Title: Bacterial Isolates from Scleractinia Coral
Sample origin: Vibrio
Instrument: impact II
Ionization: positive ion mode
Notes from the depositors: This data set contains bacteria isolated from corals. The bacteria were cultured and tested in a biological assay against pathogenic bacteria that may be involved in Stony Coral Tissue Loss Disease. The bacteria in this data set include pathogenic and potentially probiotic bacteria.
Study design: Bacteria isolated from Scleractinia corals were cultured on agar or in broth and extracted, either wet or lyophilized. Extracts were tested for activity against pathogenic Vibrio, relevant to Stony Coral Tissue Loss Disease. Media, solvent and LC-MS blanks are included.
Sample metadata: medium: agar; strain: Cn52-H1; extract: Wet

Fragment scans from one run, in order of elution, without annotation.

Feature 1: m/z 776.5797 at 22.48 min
mz	int
197.0806	999
115.0863	523
773.5915	138
81.0694	88

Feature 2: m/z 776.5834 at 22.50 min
mz	int
197.0807	999
115.0863	391
121.1019	98

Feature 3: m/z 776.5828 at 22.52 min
mz	int
197.0807	999
115.0860	451
95.0863	163
147.1168	114

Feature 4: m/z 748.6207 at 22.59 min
mz	int
115.0863	999
748.6177	629
70.0651	151
363.3008	74
141.0657	53
